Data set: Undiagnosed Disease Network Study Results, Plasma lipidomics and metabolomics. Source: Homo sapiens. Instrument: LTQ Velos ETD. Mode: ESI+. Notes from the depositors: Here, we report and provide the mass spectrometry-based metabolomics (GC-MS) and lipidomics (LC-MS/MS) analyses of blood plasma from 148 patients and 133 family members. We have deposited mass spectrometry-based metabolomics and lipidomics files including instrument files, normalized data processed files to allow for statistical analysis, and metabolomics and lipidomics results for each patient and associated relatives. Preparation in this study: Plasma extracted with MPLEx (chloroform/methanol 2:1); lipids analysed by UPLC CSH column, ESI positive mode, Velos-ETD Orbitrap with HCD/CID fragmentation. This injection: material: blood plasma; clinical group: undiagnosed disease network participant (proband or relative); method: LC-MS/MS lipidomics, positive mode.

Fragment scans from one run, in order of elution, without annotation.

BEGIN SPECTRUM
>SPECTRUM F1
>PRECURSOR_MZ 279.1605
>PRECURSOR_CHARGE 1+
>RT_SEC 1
95.086 ... 7
144.928 ... 7
149.023 ... 100
162.929 ... 8
164.920 ... 8
170.926 ... 14
196.907 ... 6
220.970 ... 17
229.019 ... 6
252.928 ... 25
262.180 ... 29
END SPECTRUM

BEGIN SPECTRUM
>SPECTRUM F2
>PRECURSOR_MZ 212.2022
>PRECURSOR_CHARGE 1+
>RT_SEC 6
100.117 ... 30
123.112 ... 10
126.108 ... 14
127.039 ... 69
141.125 ... 82
142.163 ... 13
154.167 ... 100
155.183 ... 34
181.228 ... 11
194.051 ... 38
195.065 ... 30
END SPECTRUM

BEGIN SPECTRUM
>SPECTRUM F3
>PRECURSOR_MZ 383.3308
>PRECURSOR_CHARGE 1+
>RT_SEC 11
105.105 ... 10
135.008 ... 9
149.164 ... 10
189.139 ... 12
216.267 ... 12
295.195 ... 12
309.189 ... 19
323.156 ... 13
325.328 ... 9
340.038 ... 9
343.113 ... 10
347.295 ... 10
356.957 ... 11
365.313 ... 100
END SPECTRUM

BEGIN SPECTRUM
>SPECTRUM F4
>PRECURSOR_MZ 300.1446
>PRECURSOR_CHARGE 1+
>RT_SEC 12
147.012 ... 14
169.173 ... 10
210.177 ... 5
215.014 ... 6
239.921 ... 14
241.185 ... 26
242.226 ... 13
253.096 ... 6
256.213 ... 22
258.041 ... 18
275.040 ... 7
282.321 ... 49
283.185 ... 100
286.215 ... 10
END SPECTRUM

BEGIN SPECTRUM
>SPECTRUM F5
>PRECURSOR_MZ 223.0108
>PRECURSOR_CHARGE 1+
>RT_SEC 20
98.091 ... 5
111.012 ... 9
119.124 ... 12
153.180 ... 4
154.185 ... 8
164.931 ... 21
177.019 ... 22
178.103 ... 17
179.066 ... 5
187.223 ... 18
197.108 ... 12
205.155 ... 100
209.005 ... 8
211.124 ... 8
END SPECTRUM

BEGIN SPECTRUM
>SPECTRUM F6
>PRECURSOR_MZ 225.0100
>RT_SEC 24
100.138 ... 40
110.978 ... 25
123.110 ... 30
140.158 ... 26
141.168 ... 22
155.181 ... 15
165.136 ... 100
167.082 ... 96
175.169 ... 27
179.175 ... 34
183.231 ... 28
189.195 ... 48
197.227 ... 32
206.196 ... 62
END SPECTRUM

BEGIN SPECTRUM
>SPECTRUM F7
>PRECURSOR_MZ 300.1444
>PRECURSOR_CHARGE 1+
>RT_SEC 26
81.036 ... 17
111.140 ... 6
135.125 ... 6
189.196 ... 6
200.108 ... 11
223.159 ... 8
224.892 ... 6
234.969 ... 10
240.165 ... 10
241.047 ... 16
258.231 ... 12
272.304 ... 17
282.155 ... 81
283.225 ... 100
END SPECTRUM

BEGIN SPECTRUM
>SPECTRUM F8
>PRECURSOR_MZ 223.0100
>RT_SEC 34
121.092 ... 9
129.149 ... 8
139.113 ... 4
153.183 ... 8
159.085 ... 5
163.126 ... 31
165.194 ... 65
195.899 ... 11
204.232 ... 10
205.213 ... 100
207.164 ... 6
END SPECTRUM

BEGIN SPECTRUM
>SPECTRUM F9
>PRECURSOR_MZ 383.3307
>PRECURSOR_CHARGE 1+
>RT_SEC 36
201.203 ... 11
239.265 ... 8
247.263 ... 14
296.356 ... 7
301.071 ... 8
309.301 ... 8
322.986 ... 21
324.244 ... 9
325.081 ... 14
348.376 ... 8
356.903 ... 12
361.173 ... 7
365.313 ... 100
366.368 ... 10
END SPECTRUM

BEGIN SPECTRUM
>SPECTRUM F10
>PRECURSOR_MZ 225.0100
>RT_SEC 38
123.164 ... 17
137.155 ... 32
143.114 ... 9
149.163 ... 13
153.078 ... 15
154.105 ... 12
162.172 ... 18
165.007 ... 32
166.946 ... 40
179.152 ... 10
179.955 ... 7
183.181 ... 23
207.155 ... 100
211.106 ... 6
END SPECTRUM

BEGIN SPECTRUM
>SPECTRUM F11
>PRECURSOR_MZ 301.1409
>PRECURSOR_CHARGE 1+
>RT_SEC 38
100.014 ... 1
106.063 ... 1
128.954 ... 8
139.164 ... 1
144.930 ... 2
150.963 ... 1
182.095 ... 1
204.940 ... 4
218.865 ... 3
240.232 ... 3
240.906 ... 2
281.342 ... 2
301.144 ... 100
END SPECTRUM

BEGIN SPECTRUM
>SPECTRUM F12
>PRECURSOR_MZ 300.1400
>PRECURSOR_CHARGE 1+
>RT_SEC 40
106.008 ... 7
167.901 ... 4
213.161 ... 12
215.142 ... 20
227.162 ... 6
241.267 ... 13
258.193 ... 12
264.228 ... 4
265.136 ... 10
282.150 ... 63
283.184 ... 100
END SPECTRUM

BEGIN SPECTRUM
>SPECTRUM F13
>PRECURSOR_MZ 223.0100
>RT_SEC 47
109.052 ... 16
113.009 ... 18
132.937 ... 22
145.184 ... 6
147.171 ... 8
160.172 ... 7
164.146 ... 11
165.018 ... 77
177.172 ... 24
177.909 ... 15
179.002 ... 38
187.218 ... 36
195.798 ... 10
205.048 ... 100
END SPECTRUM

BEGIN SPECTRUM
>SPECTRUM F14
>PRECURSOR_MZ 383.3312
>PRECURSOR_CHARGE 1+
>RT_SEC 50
157.084 ... 9
213.171 ... 15
223.252 ... 7
247.262 ... 9
257.002 ... 9
289.130 ... 9
295.238 ... 10
323.294 ... 12
324.300 ... 25
325.027 ... 17
339.075 ... 10
365.250 ... 100
366.187 ... 15
369.097 ... 10
END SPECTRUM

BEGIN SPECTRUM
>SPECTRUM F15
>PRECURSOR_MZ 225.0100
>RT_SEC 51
109.111 ... 25
109.842 ... 15
123.146 ... 64
125.037 ... 10
132.933 ... 22
151.178 ... 17
163.067 ... 30
165.186 ... 55
166.213 ... 62
167.043 ... 48
179.154 ... 100
189.174 ... 86
202.115 ... 11
208.205 ... 29
END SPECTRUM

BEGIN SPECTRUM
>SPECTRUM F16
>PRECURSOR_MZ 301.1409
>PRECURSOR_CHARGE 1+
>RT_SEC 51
103.058 ... 1
128.954 ... 4
140.127 ... 1
161.045 ... 1
184.889 ... 2
187.850 ... 1
204.938 ... 3
218.863 ... 2
220.187 ... 1
240.232 ... 3
266.094 ... 1
301.143 ... 100
END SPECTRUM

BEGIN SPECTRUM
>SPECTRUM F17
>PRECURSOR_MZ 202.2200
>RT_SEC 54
127.126 ... 19
143.068 ... 79
160.007 ... 45
160.989 ... 100
162.071 ... 23
END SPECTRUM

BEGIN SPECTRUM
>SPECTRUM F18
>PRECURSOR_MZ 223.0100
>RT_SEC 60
122.968 ... 27
125.103 ... 9
145.133 ... 5
148.926 ... 15
152.168 ... 5
153.082 ... 6
163.102 ... 5
165.140 ... 53
179.085 ... 7
180.233 ... 17
187.163 ... 12
195.122 ... 5
205.152 ... 100
206.251 ... 4
END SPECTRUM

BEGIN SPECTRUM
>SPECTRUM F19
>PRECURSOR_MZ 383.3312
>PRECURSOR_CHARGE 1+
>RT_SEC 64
157.166 ... 14
213.151 ... 16
247.073 ... 18
251.148 ... 8
253.313 ... 9
298.935 ... 10
322.929 ... 37
341.290 ... 9
345.220 ... 14
347.145 ... 16
356.917 ... 10
358.022 ... 9
365.144 ... 100
366.109 ... 33
END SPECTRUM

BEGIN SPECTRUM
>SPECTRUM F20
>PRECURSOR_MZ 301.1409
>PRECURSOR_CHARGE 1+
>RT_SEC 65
107.138 ... 1
109.979 ... 1
128.953 ... 5
204.941 ... 3
240.232 ... 2
242.225 ... 1
251.022 ... 1
252.781 ... 1
298.797 ... 1
301.143 ... 100
END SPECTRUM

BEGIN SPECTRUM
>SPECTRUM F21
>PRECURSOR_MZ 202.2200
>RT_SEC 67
160.175 ... 8
161.015 ... 12
162.030 ... 10
176.050 ... 5
184.157 ... 100
185.192 ... 10
END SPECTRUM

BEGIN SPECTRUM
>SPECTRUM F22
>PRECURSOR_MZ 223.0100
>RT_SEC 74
117.090 ... 6
126.100 ... 6
135.166 ... 14
136.181 ... 9
142.153 ... 7
143.027 ... 7
149.177 ... 8
164.977 ... 76
165.844 ... 11
177.087 ... 5
187.138 ... 10
195.997 ... 5
205.256 ... 100
206.847 ... 8
END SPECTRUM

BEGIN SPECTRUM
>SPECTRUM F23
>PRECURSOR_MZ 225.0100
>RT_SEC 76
140.003 ... 5
165.129 ... 67
166.098 ... 14
180.113 ... 11
207.214 ... 100
END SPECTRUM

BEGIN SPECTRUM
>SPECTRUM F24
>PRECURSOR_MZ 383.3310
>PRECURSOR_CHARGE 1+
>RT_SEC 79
205.105 ... 20
271.269 ... 15
277.148 ... 14
301.246 ... 14
320.196 ... 21
323.066 ... 50
325.141 ... 43
340.347 ... 21
341.135 ... 14
343.086 ... 18
351.174 ... 21
355.385 ... 26
365.303 ... 100
366.270 ... 57
END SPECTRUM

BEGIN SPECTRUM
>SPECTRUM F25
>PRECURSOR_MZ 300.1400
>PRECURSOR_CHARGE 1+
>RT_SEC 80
130.902 ... 9
139.928 ... 13
170.156 ... 5
216.185 ... 6
225.065 ... 6
239.108 ... 10
240.258 ... 8
241.177 ... 18
242.103 ... 21
247.087 ... 6
258.980 ... 18
259.783 ... 6
282.167 ... 86
283.228 ... 100
END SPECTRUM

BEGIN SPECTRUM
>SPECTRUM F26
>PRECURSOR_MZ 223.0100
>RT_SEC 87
85.081 ... 6
137.017 ... 9
149.190 ... 7
153.185 ... 8
163.188 ... 29
165.123 ... 34
187.242 ... 17
195.114 ... 8
205.111 ... 100
206.099 ... 10
END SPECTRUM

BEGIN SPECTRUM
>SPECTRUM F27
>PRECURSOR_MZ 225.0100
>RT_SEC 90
83.100 ... 8
165.162 ... 25
167.101 ... 16
179.207 ... 15
189.162 ... 18
196.912 ... 6
207.159 ... 100
END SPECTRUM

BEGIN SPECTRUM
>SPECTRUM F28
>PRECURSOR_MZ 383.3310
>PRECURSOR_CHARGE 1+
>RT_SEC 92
107.108 ... 18
175.010 ... 9
247.303 ... 26
253.271 ... 8
298.126 ... 9
298.966 ... 9
301.179 ... 9
325.087 ... 32
339.069 ... 39
340.234 ... 9
357.027 ... 14
365.279 ... 100
366.160 ... 15
374.378 ... 12
END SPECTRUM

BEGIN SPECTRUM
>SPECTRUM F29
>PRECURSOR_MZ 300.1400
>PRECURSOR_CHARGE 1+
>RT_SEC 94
167.105 ... 12
198.107 ... 8
212.235 ... 11
218.030 ... 11
239.281 ... 16
240.943 ... 20
242.145 ... 9
262.235 ... 16
282.193 ... 85
283.169 ... 100
END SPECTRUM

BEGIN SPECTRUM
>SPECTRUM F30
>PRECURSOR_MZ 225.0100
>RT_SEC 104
113.101 ... 13
139.128 ... 9
164.977 ... 33
166.134 ... 55
167.055 ... 32
182.112 ... 15
183.017 ... 7
207.207 ... 100
208.208 ... 14
END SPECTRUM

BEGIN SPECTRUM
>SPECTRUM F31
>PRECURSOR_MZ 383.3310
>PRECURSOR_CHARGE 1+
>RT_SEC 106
95.114 ... 8
279.228 ... 9
280.990 ... 11
297.266 ... 18
299.180 ... 14
301.045 ... 14
301.970 ... 9
323.025 ... 16
323.950 ... 29
325.088 ... 14
339.042 ... 12
356.874 ... 13
365.235 ... 100
374.760 ... 8
END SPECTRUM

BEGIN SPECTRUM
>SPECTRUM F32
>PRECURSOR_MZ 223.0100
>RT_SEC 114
111.116 ... 5
121.132 ... 15
126.070 ... 7
133.156 ... 6
136.014 ... 5
137.183 ... 5
149.105 ... 9
153.048 ... 13
164.050 ... 7
165.041 ... 47
177.096 ... 56
187.163 ... 8
205.066 ... 100
205.925 ... 23
END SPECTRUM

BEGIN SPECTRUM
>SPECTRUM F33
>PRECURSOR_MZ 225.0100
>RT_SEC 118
101.110 ... 21
149.033 ... 47
153.201 ... 27
154.184 ... 91
165.055 ... 83
167.069 ... 100
171.019 ... 27
184.109 ... 23
189.191 ... 37
193.182 ... 22
END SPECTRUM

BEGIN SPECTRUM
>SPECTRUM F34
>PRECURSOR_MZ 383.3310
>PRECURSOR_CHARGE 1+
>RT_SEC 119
123.147 ... 19
205.176 ... 12
247.237 ... 26
271.223 ... 14
281.096 ... 13
300.746 ... 12
322.297 ... 14
323.127 ... 33
325.043 ... 32
327.224 ... 14
339.071 ... 18
356.904 ... 19
365.265 ... 100
366.285 ... 27
END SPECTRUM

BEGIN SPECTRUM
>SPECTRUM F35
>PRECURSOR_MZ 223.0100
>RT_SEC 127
107.119 ... 7
122.976 ... 8
135.181 ... 15
149.105 ... 8
151.085 ... 6
163.120 ... 22
165.024 ... 36
166.192 ... 16
177.024 ... 34
177.946 ... 7
195.159 ... 9
205.218 ... 100
206.128 ... 22
207.047 ... 5
END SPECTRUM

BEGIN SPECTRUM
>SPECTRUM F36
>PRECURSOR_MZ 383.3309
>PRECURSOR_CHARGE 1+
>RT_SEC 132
81.115 ... 6
91.110 ... 5
145.074 ... 7
157.186 ... 7
159.081 ... 6
163.163 ... 9
247.311 ... 9
285.031 ... 12
324.865 ... 28
341.276 ... 13
347.408 ... 7
348.313 ... 6
351.163 ... 6
365.281 ... 100
END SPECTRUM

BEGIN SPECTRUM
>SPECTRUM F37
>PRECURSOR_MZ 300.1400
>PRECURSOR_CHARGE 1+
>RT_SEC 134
172.087 ... 9
200.135 ... 7
221.197 ... 5
255.225 ... 10
257.152 ... 17
258.094 ... 5
259.059 ... 13
276.838 ... 4
282.285 ... 72
283.172 ... 100
END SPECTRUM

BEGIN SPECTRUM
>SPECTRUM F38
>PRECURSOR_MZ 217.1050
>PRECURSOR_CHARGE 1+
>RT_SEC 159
124.891 ... 7
129.135 ... 4
145.135 ... 13
155.034 ... 21
158.046 ... 100
171.133 ... 10
173.123 ... 42
175.178 ... 16
176.115 ... 25
195.021 ... 4
199.177 ... 57
END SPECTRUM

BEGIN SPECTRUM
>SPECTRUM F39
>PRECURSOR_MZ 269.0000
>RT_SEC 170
104.992 ... 95
128.954 ... 100
186.912 ... 11
186.995 ... 25
209.202 ... 8
251.199 ... 8
END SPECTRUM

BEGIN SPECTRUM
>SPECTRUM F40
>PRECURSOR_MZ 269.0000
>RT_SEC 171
109.146 ... 6
127.126 ... 8
154.989 ... 7
169.070 ... 11
186.944 ... 57
191.247 ... 7
210.164 ... 8
212.980 ... 7
215.220 ... 7
223.110 ... 13
233.248 ... 19
237.284 ... 6
250.200 ... 7
251.211 ... 100
END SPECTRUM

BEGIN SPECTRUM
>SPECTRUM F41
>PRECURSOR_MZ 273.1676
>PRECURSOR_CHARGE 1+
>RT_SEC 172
129.123 ... 20
135.059 ... 27
151.167 ... 26
173.194 ... 40
189.130 ... 49
197.185 ... 26
199.209 ... 31
201.139 ... 19
203.246 ... 39
241.237 ... 100
244.300 ... 30
245.253 ... 34
256.266 ... 80
256.993 ... 20
END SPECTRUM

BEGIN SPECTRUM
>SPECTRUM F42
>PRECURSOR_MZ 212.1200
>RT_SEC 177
112.130 ... 12
123.134 ... 16
126.117 ... 7
129.159 ... 6
141.172 ... 48
152.112 ... 15
153.116 ... 100
154.118 ... 28
155.079 ... 5
180.135 ... 5
183.153 ... 9
194.163 ... 58
END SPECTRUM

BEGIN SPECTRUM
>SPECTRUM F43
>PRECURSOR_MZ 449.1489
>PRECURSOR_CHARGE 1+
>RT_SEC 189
128.953 ... 22
205.048 ... 4
260.992 ... 15
262.258 ... 4
267.849 ... 5
337.024 ... 59
383.191 ... 5
393.086 ... 100
393.685 ... 4
449.148 ... 17
END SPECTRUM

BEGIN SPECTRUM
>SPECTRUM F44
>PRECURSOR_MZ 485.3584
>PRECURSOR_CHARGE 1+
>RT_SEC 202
184.178 ... 100
185.086 ... 5
302.200 ... 25
345.260 ... 5
385.314 ... 30
END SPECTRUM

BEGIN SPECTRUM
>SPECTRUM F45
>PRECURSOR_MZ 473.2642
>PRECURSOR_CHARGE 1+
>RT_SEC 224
199.186 ... 14
361.326 ... 23
371.072 ... 11
401.737 ... 13
413.182 ... 22
414.777 ... 53
416.140 ... 19
417.305 ... 100
429.031 ... 26
430.804 ... 15
437.392 ... 20
443.426 ... 10
455.335 ... 76
456.129 ... 22
END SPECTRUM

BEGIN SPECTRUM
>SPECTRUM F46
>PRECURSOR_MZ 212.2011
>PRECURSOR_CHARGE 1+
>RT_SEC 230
99.967 ... 11
126.026 ... 10
127.000 ... 12
141.071 ... 48
152.177 ... 32
166.080 ... 7
170.032 ... 6
179.782 ... 4
194.161 ... 100
197.005 ... 7
END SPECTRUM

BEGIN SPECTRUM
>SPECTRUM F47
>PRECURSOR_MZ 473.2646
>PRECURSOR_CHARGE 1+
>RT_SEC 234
199.059 ... 45
411.290 ... 11
413.142 ... 28
414.313 ... 14
415.205 ... 72
416.199 ... 12
417.221 ... 93
429.218 ... 24
430.255 ... 20
437.352 ... 100
443.303 ... 14
455.138 ... 97
456.142 ... 19
464.969 ... 27
END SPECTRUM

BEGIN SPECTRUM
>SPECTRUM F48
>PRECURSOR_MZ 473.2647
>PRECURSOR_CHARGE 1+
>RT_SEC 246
357.106 ... 8
361.182 ... 11
391.266 ... 6
413.155 ... 15
414.216 ... 25
415.157 ... 64
416.072 ... 5
417.239 ... 100
428.882 ... 7
429.678 ... 7
430.869 ... 6
437.319 ... 32
446.810 ... 10
455.184 ... 45
END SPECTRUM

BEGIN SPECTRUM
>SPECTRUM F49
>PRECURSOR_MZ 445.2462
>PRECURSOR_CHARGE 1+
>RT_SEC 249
271.189 ... 32
325.121 ... 4
341.049 ... 5
362.985 ... 10
385.150 ... 15
387.013 ... 37
399.366 ... 17
401.012 ... 15
409.348 ... 26
415.443 ... 5
417.189 ... 6
427.305 ... 54
429.028 ... 100
437.119 ... 6
END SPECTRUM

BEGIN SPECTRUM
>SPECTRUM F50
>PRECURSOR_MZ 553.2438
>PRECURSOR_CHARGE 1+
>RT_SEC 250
329.175 ... 10
377.214 ... 6
468.399 ... 7
471.225 ... 6
481.977 ... 6
493.118 ... 24
494.516 ... 18
495.302 ... 100
509.042 ... 19
511.572 ... 7
526.916 ... 6
535.131 ... 25
535.904 ... 5
545.127 ... 5
END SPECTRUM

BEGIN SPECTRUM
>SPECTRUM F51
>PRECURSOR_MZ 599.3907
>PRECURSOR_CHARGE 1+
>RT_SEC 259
159.027 ... 5
184.134 ... 35
202.072 ... 4
216.098 ... 67
242.214 ... 7
298.174 ... 100
302.178 ... 33
385.250 ... 72
416.200 ... 31
459.328 ... 7
467.374 ... 58
499.318 ... 44
538.332 ... 4
539.222 ... 5
END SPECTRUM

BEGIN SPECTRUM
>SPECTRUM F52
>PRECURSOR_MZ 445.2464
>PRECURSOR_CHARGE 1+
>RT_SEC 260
271.281 ... 8
341.150 ... 6
359.983 ... 6
362.958 ... 16
385.251 ... 10
387.178 ... 15
391.342 ... 7
400.448 ... 7
401.208 ... 12
403.108 ... 6
409.346 ... 25
427.278 ... 100
428.304 ... 9
429.160 ... 98
END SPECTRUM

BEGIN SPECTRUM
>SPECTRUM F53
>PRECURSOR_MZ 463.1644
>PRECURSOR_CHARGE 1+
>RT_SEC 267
275.008 ... 30
351.039 ... 31
407.102 ... 100
463.164 ... 31
END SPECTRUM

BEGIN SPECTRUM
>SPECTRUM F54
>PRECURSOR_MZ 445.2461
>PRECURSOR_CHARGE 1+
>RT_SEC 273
331.245 ... 6
341.137 ... 5
362.978 ... 18
373.055 ... 7
382.202 ... 6
385.202 ... 27
386.202 ... 6
386.939 ... 18
400.771 ... 7
409.322 ... 34
426.385 ... 12
427.348 ... 100
429.032 ... 82
436.846 ... 10
END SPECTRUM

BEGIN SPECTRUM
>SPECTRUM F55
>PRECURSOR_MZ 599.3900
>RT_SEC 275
184.151 ... 42
216.099 ... 26
298.205 ... 100
385.282 ... 20
438.687 ... 10
499.406 ... 26
516.938 ... 11
541.063 ... 34
541.954 ... 8
555.281 ... 12
572.900 ... 6
581.284 ... 25
582.438 ... 20
590.926 ... 7
END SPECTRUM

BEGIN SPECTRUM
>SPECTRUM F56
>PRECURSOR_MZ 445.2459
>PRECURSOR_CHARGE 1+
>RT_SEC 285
139.095 ... 8
341.151 ... 7
361.084 ... 9
363.103 ... 17
385.279 ... 19
387.128 ... 19
391.299 ... 9
399.462 ... 18
400.815 ... 16
404.208 ... 8
409.299 ... 28
410.213 ... 7
427.363 ... 91
429.093 ... 100
END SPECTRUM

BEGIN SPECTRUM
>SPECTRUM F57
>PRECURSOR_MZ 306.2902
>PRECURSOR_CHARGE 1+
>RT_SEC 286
121.008 ... 8
122.003 ... 16
126.054 ... 13
180.110 ... 7
208.050 ... 27
220.987 ... 46
248.152 ... 16
262.948 ... 12
264.255 ... 13
274.298 ... 7
278.272 ... 16
278.898 ... 11
288.228 ... 100
289.157 ... 21
END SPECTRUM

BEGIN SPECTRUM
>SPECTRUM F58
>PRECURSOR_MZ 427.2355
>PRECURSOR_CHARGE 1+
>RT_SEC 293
111.064 ... 18
129.088 ... 25
147.034 ... 13
269.233 ... 82
287.152 ... 30
345.032 ... 29
366.957 ... 19
369.281 ... 16
382.959 ... 21
389.448 ... 11
391.397 ... 23
395.235 ... 11
409.372 ... 100
410.274 ... 15
END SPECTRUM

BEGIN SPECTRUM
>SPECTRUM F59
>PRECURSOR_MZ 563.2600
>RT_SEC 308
443.328 ... 23
479.126 ... 26
481.012 ... 53
482.179 ... 34
503.351 ... 59
504.326 ... 60
505.338 ... 71
506.228 ... 22
507.304 ... 73
519.158 ... 37
520.037 ... 25
527.312 ... 45
544.966 ... 100
545.951 ... 44
END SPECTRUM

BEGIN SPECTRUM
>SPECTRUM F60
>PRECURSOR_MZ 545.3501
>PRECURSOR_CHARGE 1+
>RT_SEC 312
323.205 ... 54
329.028 ... 34
345.197 ... 60
463.107 ... 37
471.258 ... 44
485.146 ... 68
486.664 ... 42
487.312 ... 80
500.967 ... 68
509.425 ... 44
518.972 ... 35
527.347 ... 100
528.238 ... 38
537.359 ... 31
END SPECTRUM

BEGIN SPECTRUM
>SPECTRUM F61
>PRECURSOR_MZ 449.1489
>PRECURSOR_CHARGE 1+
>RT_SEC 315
290.226 ... 5
333.280 ... 4
389.163 ... 15
391.144 ... 7
393.016 ... 69
402.384 ... 6
403.382 ... 9
405.442 ... 9
412.261 ... 6
413.376 ... 36
430.287 ... 23
431.328 ... 100
END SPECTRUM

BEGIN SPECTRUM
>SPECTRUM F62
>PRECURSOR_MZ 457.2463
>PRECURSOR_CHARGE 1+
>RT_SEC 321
371.920 ... 28
372.981 ... 25
374.987 ... 19
397.109 ... 71
398.100 ... 15
399.275 ... 83
411.361 ... 11
413.209 ... 52
414.864 ... 14
416.975 ... 10
421.330 ... 15
430.817 ... 15
438.520 ... 11
439.321 ... 100
END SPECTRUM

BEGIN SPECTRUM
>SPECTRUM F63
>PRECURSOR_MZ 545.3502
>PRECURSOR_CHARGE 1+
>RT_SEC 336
184.045 ... 19
185.156 ... 19
345.189 ... 20
377.298 ... 18
471.495 ... 21
482.294 ... 15
483.323 ... 27
485.014 ... 42
487.050 ... 36
501.335 ... 35
509.391 ... 22
518.740 ... 20
526.581 ... 30
527.533 ... 100
END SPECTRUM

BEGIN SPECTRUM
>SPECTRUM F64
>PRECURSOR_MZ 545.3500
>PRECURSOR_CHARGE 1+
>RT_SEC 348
184.060 ... 40
184.987 ... 29
186.186 ... 12
357.232 ... 9
471.209 ... 12
485.412 ... 34
486.207 ... 7
487.230 ... 34
501.149 ... 19
509.336 ... 13
516.349 ... 7
526.396 ... 100
527.383 ... 86
528.259 ... 13
END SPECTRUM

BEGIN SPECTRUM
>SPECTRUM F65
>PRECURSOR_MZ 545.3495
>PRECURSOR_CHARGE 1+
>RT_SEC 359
184.049 ... 27
185.144 ... 14
186.060 ... 9
483.185 ... 4
485.251 ... 4
524.470 ... 4
525.606 ... 5
526.375 ... 100
527.413 ... 74
END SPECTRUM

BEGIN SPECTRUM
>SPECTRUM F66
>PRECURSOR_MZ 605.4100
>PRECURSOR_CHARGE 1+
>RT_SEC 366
104.893 ... 36
118.086 ... 100
128.954 ... 66
177.106 ... 36
205.023 ... 39
233.897 ... 39
234.815 ... 41
255.796 ... 44
259.862 ... 37
263.893 ... 35
368.421 ... 42
462.953 ... 48
465.561 ... 42
547.239 ... 82
END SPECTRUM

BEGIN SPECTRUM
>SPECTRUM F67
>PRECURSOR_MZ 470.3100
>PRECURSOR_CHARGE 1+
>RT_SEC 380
104.107 ... 46
105.110 ... 17
184.073 ... 100
185.077 ... 40
186.078 ... 36
190.084 ... 5
191.089 ... 6
208.117 ... 5
329.173 ... 10
385.180 ... 7
411.165 ... 5
452.303 ... 14
END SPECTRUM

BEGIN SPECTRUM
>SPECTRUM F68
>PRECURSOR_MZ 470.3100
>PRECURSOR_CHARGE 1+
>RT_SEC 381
184.095 ... 14
186.084 ... 5
384.925 ... 4
410.195 ... 5
411.154 ... 14
412.269 ... 8
423.380 ... 7
424.473 ... 9
450.339 ... 5
451.363 ... 19
452.340 ... 100
453.297 ... 20
462.081 ... 6
END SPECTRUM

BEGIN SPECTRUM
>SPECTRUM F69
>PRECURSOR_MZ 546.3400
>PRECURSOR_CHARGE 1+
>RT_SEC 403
104.107 ... 33
105.110 ... 9
184.073 ... 100
185.077 ... 28
186.078 ... 11
527.333 ... 8
528.336 ... 5
546.346 ... 7
END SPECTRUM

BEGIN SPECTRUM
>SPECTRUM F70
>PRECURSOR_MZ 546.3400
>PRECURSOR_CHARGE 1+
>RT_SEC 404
184.094 ... 28
185.067 ... 8
527.415 ... 100
528.380 ... 38
END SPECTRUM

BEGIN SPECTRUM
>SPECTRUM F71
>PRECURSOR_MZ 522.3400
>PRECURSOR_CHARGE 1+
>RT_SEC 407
104.107 ... 39
105.110 ... 12
184.074 ... 100
185.077 ... 38
186.078 ... 22
503.333 ... 4
504.336 ... 9
522.346 ... 19
END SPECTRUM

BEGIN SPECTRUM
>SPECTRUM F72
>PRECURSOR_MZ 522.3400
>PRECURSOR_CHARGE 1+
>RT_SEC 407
184.086 ... 32
185.091 ... 10
503.392 ... 100
504.375 ... 50
END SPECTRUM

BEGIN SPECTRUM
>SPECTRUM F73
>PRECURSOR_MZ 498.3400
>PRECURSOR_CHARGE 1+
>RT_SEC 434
184.074 ... 100
185.077 ... 39
186.078 ... 35
END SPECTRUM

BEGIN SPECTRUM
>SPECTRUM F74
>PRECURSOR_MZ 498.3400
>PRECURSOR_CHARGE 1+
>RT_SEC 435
184.043 ... 100
185.047 ... 41
186.051 ... 24
478.538 ... 5
479.361 ... 60
480.335 ... 94
END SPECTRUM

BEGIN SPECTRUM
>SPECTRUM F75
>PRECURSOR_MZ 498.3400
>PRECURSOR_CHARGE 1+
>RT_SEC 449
104.107 ... 37
105.110 ... 11
184.074 ... 100
185.077 ... 33
186.078 ... 17
479.334 ... 5
480.336 ... 6
498.347 ... 15
END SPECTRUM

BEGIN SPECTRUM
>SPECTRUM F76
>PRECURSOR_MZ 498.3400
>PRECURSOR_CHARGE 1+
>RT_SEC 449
184.088 ... 34
185.026 ... 12
479.389 ... 100
480.223 ... 27
END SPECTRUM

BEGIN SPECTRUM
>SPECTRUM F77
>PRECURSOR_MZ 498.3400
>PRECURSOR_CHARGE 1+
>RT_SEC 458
104.070 ... 9
184.064 ... 31
185.053 ... 11
479.382 ... 100
480.359 ... 44
END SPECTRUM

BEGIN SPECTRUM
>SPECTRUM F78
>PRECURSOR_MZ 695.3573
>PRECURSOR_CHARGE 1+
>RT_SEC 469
184.084 ... 18
220.117 ... 16
522.264 ... 25
525.279 ... 17
560.227 ... 19
567.992 ... 32
573.294 ... 17
592.201 ... 20
621.366 ... 43
635.423 ... 45
638.433 ... 34
644.019 ... 18
651.615 ... 21
686.872 ... 100
END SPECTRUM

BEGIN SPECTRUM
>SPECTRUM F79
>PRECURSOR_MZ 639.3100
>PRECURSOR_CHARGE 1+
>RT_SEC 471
393.087 ... 5
394.089 ... 7
395.092 ... 7
526.184 ... 12
527.187 ... 29
582.246 ... 21
583.249 ... 100
639.312 ... 16
END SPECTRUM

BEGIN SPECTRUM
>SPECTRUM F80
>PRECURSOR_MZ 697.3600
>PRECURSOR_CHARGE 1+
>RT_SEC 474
371.290 ... 5
573.337 ... 5
599.524 ... 6
637.284 ... 86
638.332 ... 28
639.319 ... 7
658.780 ... 8
659.390 ... 100
660.286 ... 26
675.380 ... 5
678.648 ... 7
679.449 ... 10
680.196 ... 6
688.625 ... 19
END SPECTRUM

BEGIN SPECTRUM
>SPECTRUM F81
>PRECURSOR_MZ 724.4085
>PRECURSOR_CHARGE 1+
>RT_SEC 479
517.658 ... 12
621.219 ... 57
637.335 ... 39
639.347 ... 29
648.563 ... 12
664.075 ... 15
664.822 ... 13
665.471 ... 23
666.458 ... 28
675.469 ... 17
688.694 ... 16
692.498 ... 12
706.298 ... 100
707.390 ... 82
END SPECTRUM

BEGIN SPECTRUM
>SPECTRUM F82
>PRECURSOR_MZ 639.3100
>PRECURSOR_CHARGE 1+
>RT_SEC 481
393.087 ... 4
394.090 ... 8
395.092 ... 7
526.184 ... 14
527.187 ... 30
582.247 ... 22
583.249 ... 100
639.312 ... 16
END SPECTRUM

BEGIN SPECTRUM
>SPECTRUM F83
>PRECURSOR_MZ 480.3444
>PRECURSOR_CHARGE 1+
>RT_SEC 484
104.071 ... 100
124.953 ... 15
180.986 ... 60
184.042 ... 24
240.047 ... 91
339.246 ... 25
421.224 ... 8
462.269 ... 83
END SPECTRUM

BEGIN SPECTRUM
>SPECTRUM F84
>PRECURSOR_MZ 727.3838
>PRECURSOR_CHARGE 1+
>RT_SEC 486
128.954 ... 30
313.120 ... 5
369.182 ... 36
370.185 ... 5
425.159 ... 12
557.207 ... 21
613.269 ... 80
614.272 ... 16
669.331 ... 100
670.336 ... 29
727.383 ... 7
END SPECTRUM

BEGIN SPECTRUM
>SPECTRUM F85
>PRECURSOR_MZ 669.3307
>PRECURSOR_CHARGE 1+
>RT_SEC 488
181.026 ... 17
245.094 ... 8
283.110 ... 11
313.120 ... 30
369.183 ... 100
557.207 ... 55
613.270 ... 100
669.332 ... 47
END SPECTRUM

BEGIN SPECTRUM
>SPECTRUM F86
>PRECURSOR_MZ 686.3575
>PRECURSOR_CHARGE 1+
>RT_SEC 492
325.258 ... 9
326.212 ... 9
468.148 ... 4
504.429 ... 16
571.470 ... 8
610.172 ... 6
626.451 ... 6
628.388 ... 19
668.707 ... 18
669.371 ... 100
END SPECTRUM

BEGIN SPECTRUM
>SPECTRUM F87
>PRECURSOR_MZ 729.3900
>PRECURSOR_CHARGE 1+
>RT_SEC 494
644.476 ... 5
647.282 ... 4
669.058 ... 5
670.497 ... 31
671.384 ... 100
711.589 ... 7
END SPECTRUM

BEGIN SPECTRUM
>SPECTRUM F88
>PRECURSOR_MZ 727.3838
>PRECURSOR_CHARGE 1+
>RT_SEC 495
128.954 ... 67
201.206 ... 6
325.211 ... 8
360.653 ... 6
369.182 ... 31
375.227 ... 20
425.159 ... 28
468.482 ... 7
557.209 ... 13
613.270 ... 76
645.430 ... 6
655.390 ... 17
669.332 ... 100
727.381 ... 15
END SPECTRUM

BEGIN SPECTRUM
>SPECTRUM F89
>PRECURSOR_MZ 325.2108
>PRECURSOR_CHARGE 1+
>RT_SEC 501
123.039 ... 13
165.130 ... 13
209.188 ... 18
211.198 ... 19
227.255 ... 15
252.293 ... 12
263.275 ... 16
265.268 ... 40
275.793 ... 19
289.314 ... 100
293.099 ... 27
297.238 ... 34
306.826 ... 51
308.192 ... 20
END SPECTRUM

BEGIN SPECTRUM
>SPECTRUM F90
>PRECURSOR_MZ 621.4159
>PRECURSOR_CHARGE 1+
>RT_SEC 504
98.032 ... 1
128.954 ... 10
132.022 ... 1
133.085 ... 2
159.192 ... 2
184.074 ... 3
259.003 ... 1
268.893 ... 3
287.916 ... 1
309.056 ... 1
464.148 ... 1
553.136 ... 1
603.448 ... 4
621.414 ... 100
END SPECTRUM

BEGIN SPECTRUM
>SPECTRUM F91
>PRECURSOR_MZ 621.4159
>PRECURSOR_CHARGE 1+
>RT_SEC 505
323.253 ... 12
397.423 ... 11
483.318 ... 17
536.334 ... 21
537.319 ... 15
539.321 ... 17
561.307 ... 41
563.292 ... 71
564.296 ... 14
565.234 ... 13
602.779 ... 20
603.544 ... 100
604.576 ... 33
613.132 ... 25
END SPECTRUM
